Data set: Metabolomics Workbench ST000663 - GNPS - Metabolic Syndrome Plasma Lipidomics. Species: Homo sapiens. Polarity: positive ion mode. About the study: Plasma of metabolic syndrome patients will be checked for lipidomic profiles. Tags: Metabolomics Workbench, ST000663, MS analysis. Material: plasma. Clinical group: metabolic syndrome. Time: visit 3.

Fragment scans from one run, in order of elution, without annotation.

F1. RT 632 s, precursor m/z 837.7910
537.483 34
538.487 64
549.483 7
550.490 13
551.498 11
552.504 25
563.498 48
564.503 100
565.514 4
566.517 9
577.516 26
578.517 56
592.533 7

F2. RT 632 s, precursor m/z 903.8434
577.511 10
578.515 15
579.519 18
580.524 12
600.503 13
601.508 39
602.515 60
603.522 91
604.529 100
605.536 73
606.540 59
629.537 21
630.543 20
886.775 54

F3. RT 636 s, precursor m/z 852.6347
551.498 24
552.503 55
553.506 40
577.515 35
578.519 100
579.522 75

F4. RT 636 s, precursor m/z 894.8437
59.067 4
88.112 28
551.505 7
578.519 7
829.665 1
891.955 6
894.835 100

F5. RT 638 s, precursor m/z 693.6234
369.350 30
370.352 89
371.357 100
372.363 31
693.619 34

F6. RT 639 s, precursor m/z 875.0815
575.497 100
577.515 81
601.514 97
603.532 12
857.754 11
857.853 5

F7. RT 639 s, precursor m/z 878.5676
575.500 4
576.503 8
577.515 47
578.519 100
579.523 40
580.533 7
603.531 26
604.535 66
605.538 28

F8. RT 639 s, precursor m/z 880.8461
577.510 13
578.515 45
579.520 88
580.525 100
581.529 59
582.542 4
603.527 4
604.536 21
605.536 49
606.541 63
607.541 42
863.781 6

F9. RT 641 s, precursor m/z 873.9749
369.354 11
573.483 13
574.490 22
574.598 46
575.500 35
576.502 100
591.525 11
599.497 24
600.501 55
602.513 27
786.590 27
787.544 12
856.739 33
856.827 29

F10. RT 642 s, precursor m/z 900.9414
287.235 5
313.276 5
575.499 9
577.513 14
579.531 40
599.498 27
601.512 100
601.604 4
603.529 85
618.614 4
627.530 24
865.753 5
865.781 5
883.771 27

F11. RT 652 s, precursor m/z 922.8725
59.065 2
88.114 17
313.247 1
577.514 2
578.529 4
597.490 2
605.536 8
621.560 2
649.506 2
835.609 3
861.803 1
883.776 27
905.913 2
922.869 100

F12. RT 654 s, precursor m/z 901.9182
265.253 9
577.516 85
579.531 74
601.514 25
602.486 10
602.519 54
602.620 74
603.529 35
604.525 44
604.570 11
605.548 100
628.530 11
884.794 10
884.879 29

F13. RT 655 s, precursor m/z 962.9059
88.114 11
102.129 13
579.512 1
579.532 2
617.586 4
674.513 2
691.622 2
738.648 1
739.656 3
927.819 1
945.766 1
945.799 2
945.835 1
962.900 100

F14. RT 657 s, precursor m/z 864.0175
563.536 45
564.539 100
577.515 13
578.516 21
578.557 5
589.553 38
590.556 88
603.532 4
604.517 4
846.790 27

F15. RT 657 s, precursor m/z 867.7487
579.530 59
580.534 100

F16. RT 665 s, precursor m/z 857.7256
165.090 12
179.108 5
184.070 5
369.352 3
441.375 7
443.371 3
443.389 5
591.432 6
737.598 3
762.506 6
770.582 6
774.538 3
792.559 4
857.727 100

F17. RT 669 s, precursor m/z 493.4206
102.128 100
103.132 26

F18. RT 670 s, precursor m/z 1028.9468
88.113 10
102.125 2
184.072 2
369.350 2
418.372 1
870.793 1
993.665 3
998.772 4
1011.900 3
1028.935 100

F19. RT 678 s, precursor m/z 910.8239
552.506 16
553.499 7
580.538 12
581.542 12
607.562 32
608.566 96
609.569 100
613.582 6
630.590 9
635.587 9
636.596 40
637.604 51
664.630 6
665.634 11

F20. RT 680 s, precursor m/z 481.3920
88.114 100
89.117 30
102.131 16
256.970 21
256.994 16
257.006 5
275.013 31
281.053 16
300.983 17
379.010 6
420.970 20
421.076 27
446.121 57

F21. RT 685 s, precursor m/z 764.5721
88.112 1
102.128 19
184.077 2
369.355 1
579.523 28
685.269 2
747.557 2
764.571 100

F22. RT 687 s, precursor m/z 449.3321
59.064 86
285.054 4
414.155 17
449.337 100

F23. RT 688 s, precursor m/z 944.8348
369.353 21
575.503 5
603.533 13
623.574 39
643.591 7
645.545 5
645.612 100
647.574 40
647.631 9
649.581 5
671.629 20
673.612 5
673.644 6
927.875 9

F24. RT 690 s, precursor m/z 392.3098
149.023 100
150.026 50
167.033 11
168.037 6
280.164 7

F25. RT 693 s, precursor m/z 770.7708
184.073 14
473.482 5
473.506 10
475.527 15
529.489 5
629.564 11
705.455 6
753.742 100
770.771 76

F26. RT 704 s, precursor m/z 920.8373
369.349 13
619.594 6
621.611 7
623.571 100
647.574 16
647.627 33
903.885 4
920.836 71

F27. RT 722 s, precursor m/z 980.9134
291.230 8
655.490 11
681.625 11
698.659 6
963.723 100
980.910 48

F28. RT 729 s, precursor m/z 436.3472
102.126 19
149.022 100
213.934 27
271.973 51
289.983 25
290.001 20
331.908 17
332.036 21
333.949 18
391.281 82
401.219 25
401.258 33
419.261 27
419.314 61

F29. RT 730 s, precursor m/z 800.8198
149.022 16
184.073 14
279.157 8
280.163 8
391.282 25
392.287 40
393.287 27
503.549 35
520.586 10
545.511 11
671.655 11
699.491 8
783.797 100
800.812 99

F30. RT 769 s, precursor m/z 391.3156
149.023 100
167.034 13
279.158 6
